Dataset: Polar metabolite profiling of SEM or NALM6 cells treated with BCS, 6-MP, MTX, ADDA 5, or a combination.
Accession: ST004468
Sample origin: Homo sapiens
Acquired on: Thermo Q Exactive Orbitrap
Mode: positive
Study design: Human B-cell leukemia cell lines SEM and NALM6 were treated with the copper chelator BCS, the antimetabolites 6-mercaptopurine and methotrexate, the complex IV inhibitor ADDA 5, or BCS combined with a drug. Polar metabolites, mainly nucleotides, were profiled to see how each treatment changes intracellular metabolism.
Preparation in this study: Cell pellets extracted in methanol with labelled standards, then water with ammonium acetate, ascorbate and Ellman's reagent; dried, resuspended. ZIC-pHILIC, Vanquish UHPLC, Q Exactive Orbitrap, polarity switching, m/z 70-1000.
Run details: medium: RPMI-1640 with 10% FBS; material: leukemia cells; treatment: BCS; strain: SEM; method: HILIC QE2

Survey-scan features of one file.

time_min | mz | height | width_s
2.80 | 837.616 | 4.9e5 | 22
2.80 | 806.567 | 4.7e5 | 18
2.80 | 720.586 | 4.6e5 | 16
2.80 | 753.559 | 4.3e5 | 38
2.80 | 719.576 | 4.1e5 | 13
2.80 | 298.096 | 4.0e5 | 15
2.80 | 268.129 | 4.0e5 | 28
2.80 | 773.585 | 3.0e5 | 22
2.80 | 770.562 | 2.8e5 | 24
2.80 | 663.452 | 2.2e5 | 10
2.80 | 256.130 | 1.7e5 | 10
2.83 | 124.051 | 1.5e6 | 34
2.83 | 82.052 | 1.3e6 | 10
2.83 | 199.119 | 6.4e5 | 119
2.83 | 299.087 | 3.9e5 | 18
2.83 | 82.048 | 2.7e5 | 43
2.83 | 200.093 | 2.2e5 | 27
2.83 | 213.160 | 1.6e5 | 19
2.85 | 524.097 | 4.4e5 | 31
2.85 | 196.060 | 4.2e5 | 33
2.85 | 154.990 | 4.0e5 | 16
2.85 | 135.080 | 2.5e5 | 34
2.85 | 180.065 | 2.2e5 | 13
2.88 | 111.055 | 1.2e6 | 28
2.88 | 244.190 | 5.6e5 | 13
2.88 | 171.076 | 2.1e5 | 28
2.93 | 190.061 | 2.5e5 | 16
2.93 | 150.128 | 1.8e5 | 18
2.93 | 130.159 | 1.6e5 | 10
2.95 | 165.066 | 6.1e5 | 15
2.95 | 220.071 | 4.8e5 | 19
2.95 | 278.074 | 3.0e5 | 24
2.95 | 170.096 | 2.1e5 | 7
2.97 | 118.050 | 3.5e5 | 13
2.97 | 157.035 | 2.6e5 | 9
2.97 | 184.060 | 1.7e5 | 9
3.00 | 80.021 | 2.7e5 | 19
3.02 | 212.055 | 1.2e6 | 31
3.02 | 120.048 | 3.2e5 | 15
3.05 | 200.055 | 9.0e5 | 16
3.05 | 306.081 | 5.1e5 | 15
3.05 | 129.075 | 3.6e5 | 13
3.05 | 170.117 | 3.6e5 | 27
3.05 | 296.123 | 2.2e5 | 15
3.07 | 86.060 | 5.0e5 | 105
3.07 | 547.059 | 4.7e5 | 18
3.07 | 355.063 | 4.0e5 | 16
3.07 | 269.076 | 3.7e5 | 13
3.07 | 371.108 | 2.3e5 | 22
3.07 | 116.071 | 2.1e5 | 34
3.07 | 289.055 | 1.8e5 | 10
3.07 | 102.091 | 1.7e5 | 16
3.10 | 117.066 | 1.6e6 | 13
3.10 | 130.097 | 1.5e6 | 7
3.10 | 167.129 | 1.5e6 | 12
3.10 | 158.092 | 1.4e6 | 21
3.10 | 208.119 | 1.4e6 | 50
3.10 | 109.076 | 1.3e6 | 28
3.10 | 183.124 | 1.3e6 | 27
3.10 | 204.124 | 1.2e6 | 27
3.10 | 141.066 | 1.0e6 | 46
3.10 | 144.077 | 9.9e5 | 47
3.10 | 75.055 | 9.5e5 | 18
3.10 | 194.140 | 8.8e5 | 27
3.10 | 114.102 | 8.4e5 | 7
3.10 | 144.113 | 7.9e5 | 6
3.10 | 180.124 | 7.0e5 | 27
3.10 | 231.135 | 6.7e5 | 15
3.10 | 156.113 | 6.4e5 | 10
3.10 | 129.102 | 6.0e5 | 25
3.10 | 171.113 | 5.9e5 | 95
3.10 | 127.106 | 5.9e5 | 32
3.10 | 247.130 | 5.6e5 | 21
3.10 | 217.119 | 5.6e5 | 51
3.10 | 99.068 | 5.1e5 | 16
3.10 | 189.113 | 5.1e5 | 27
3.10 | 113.107 | 4.5e5 | 27
3.10 | 249.145 | 4.2e5 | 30
3.10 | 235.130 | 4.1e5 | 27
3.10 | 180.077 | 4.1e5 | 21
3.10 | 191.129 | 3.7e5 | 53
3.10 | 113.090 | 3.7e5 | 52
3.10 | 208.155 | 3.6e5 | 79
3.10 | 263.124 | 3.4e5 | 16
3.10 | 162.103 | 3.3e5 | 37
3.10 | 259.130 | 3.3e5 | 15
3.10 | 185.140 | 3.2e5 | 21
3.10 | 141.102 | 3.1e5 | 19
3.10 | 70.065 | 3.1e5 | 46
3.10 | 265.140 | 2.9e5 | 37
3.10 | 261.145 | 2.9e5 | 53
3.10 | 174.088 | 2.7e5 | 16
3.10 | 71.060 | 2.6e5 | 12
3.10 | 196.156 | 2.5e5 | 21
3.10 | 158.129 | 2.5e5 | 25
3.10 | 218.140 | 2.4e5 | 63
3.10 | 215.114 | 2.4e5 | 13
3.10 | 237.146 | 2.4e5 | 16
3.10 | 249.134 | 2.3e5 | 22
3.10 | 157.072 | 2.3e5 | 22
3.10 | 197.140 | 2.2e5 | 27
3.10 | 235.119 | 2.0e5 | 34
3.10 | 263.161 | 2.0e5 | 13
3.10 | 173.082 | 2.0e5 | 32
3.10 | 157.061 | 1.8e5 | 31
3.10 | 253.140 | 1.7e5 | 9
3.10 | 213.134 | 1.7e5 | 10
3.12 | 396.085 | 1.4e6 | 9
3.12 | 271.092 | 1.3e6 | 10
3.12 | 304.299 | 1.2e6 | 16
3.12 | 243.097 | 1.1e6 | 10
3.12 | 341.043 | 1.0e6 | 15
3.12 | 325.102 | 9.4e5 | 21
3.12 | 269.099 | 9.2e5 | 12
3.12 | 180.113 | 5.5e5 | 18
3.12 | 280.136 | 5.5e5 | 33
3.12 | 420.331 | 5.4e5 | 35
3.12 | 296.131 | 5.3e5 | 10
3.12 | 297.107 | 5.2e5 | 27
3.12 | 159.076 | 4.9e5 | 54
3.12 | 323.032 | 4.8e5 | 18
3.12 | 327.118 | 4.8e5 | 13
3.12 | 156.065 | 4.6e5 | 51
3.12 | 253.191 | 4.3e5 | 15
3.12 | 84.508 | 3.4e5 | 7
3.12 | 194.045 | 3.3e5 | 13
3.12 | 294.108 | 3.2e5 | 9
3.12 | 233.092 | 3.0e5 | 35
3.12 | 227.103 | 2.8e5 | 85
3.12 | 216.087 | 2.8e5 | 21
3.12 | 246.170 | 2.6e5 | 18
3.12 | 79.024 | 2.5e5 | 6
3.12 | 240.080 | 2.3e5 | 15
3.12 | 245.150 | 2.3e5 | 22
3.12 | 341.097 | 2.2e5 | 9
3.12 | 228.098 | 2.0e5 | 27
3.12 | 423.150 | 1.7e5 | 10
3.12 | 203.112 | 1.7e5 | 25
3.15 | 192.087 | 1.3e6 | 13
3.15 | 555.110 | 4.9e5 | 34
3.15 | 288.071 | 4.1e5 | 15
3.15 | 663.452 | 4.1e5 | 10
3.15 | 363.025 | 4.0e5 | 16
3.15 | 332.330 | 3.3e5 | 35
3.15 | 112.039 | 3.2e5 | 16
3.15 | 322.103 | 3.1e5 | 34
3.15 | 149.095 | 3.1e5 | 94
3.15 | 253.104 | 3.0e5 | 46
3.15 | 132.065 | 3.0e5 | 28
3.15 | 446.111 | 2.9e5 | 50
3.15 | 257.113 | 2.5e5 | 41
3.15 | 380.167 | 2.2e5 | 10
3.15 | 267.097 | 2.0e5 | 27
3.15 | 150.027 | 1.5e5 | 28
3.17 | 117.102 | 3.7e5 | 38
3.20 | 73.076 | 1.2e6 | 6
3.20 | 102.066 | 1.1e6 | 15
3.20 | 100.050 | 7.4e5 | 10
3.20 | 74.096 | 6.7e5 | 13
3.20 | 126.093 | 5.0e5 | 32
3.20 | 114.055 | 4.8e5 | 21
3.20 | 145.097 | 4.5e5 | 27
3.20 | 101.107 | 3.8e5 | 9
3.20 | 160.072 | 3.3e5 | 51
3.20 | 100.076 | 2.1e5 | 13
3.20 | 126.087 | 1.9e5 | 50
3.25 | 193.128 | 1.9e5 | 18
3.25 | 198.135 | 1.3e5 | 10
3.27 | 172.060 | 1.9e5 | 15
3.30 | 140.071 | 3.0e5 | 24
3.30 | 82.065 | 2.2e5 | 15
3.30 | 126.074 | 1.8e5 | 15
3.30 | 153.102 | 1.7e5 | 15
3.32 | 232.081 | 9.1e5 | 28
3.34 | 445.108 | 1.4e6 | 29
3.34 | 185.103 | 6.1e5 | 32
3.34 | 223.119 | 4.4e5 | 10
3.34 | 311.073 | 3.9e5 | 13
3.34 | 200.103 | 3.7e5 | 75
3.34 | 85.079 | 3.0e5 | 15
3.34 | 185.082 | 2.8e5 | 16
3.34 | 221.114 | 2.8e5 | 32
3.34 | 199.083 | 2.8e5 | 61
3.34 | 226.118 | 2.7e5 | 20
3.34 | 143.093 | 2.7e5 | 19
3.34 | 285.094 | 2.6e5 | 35
3.34 | 443.092 | 2.4e5 | 25
3.34 | 374.127 | 2.3e5 | 16
3.34 | 198.099 | 2.2e5 | 16
3.34 | 179.112 | 2.1e5 | 69
3.34 | 150.128 | 2.1e5 | 25
3.34 | 287.124 | 2.0e5 | 24
3.34 | 254.113 | 1.8e5 | 22
3.34 | 170.129 | 1.8e5 | 12
3.34 | 190.050 | 1.7e5 | 16
3.34 | 88.021 | 1.6e5 | 19
3.34 | 110.060 | 1.6e5 | 10
3.34 | 246.097 | 1.5e5 | 15
3.37 | 97.063 | 5.6e5 | 13
3.37 | 108.056 | 4.9e5 | 16
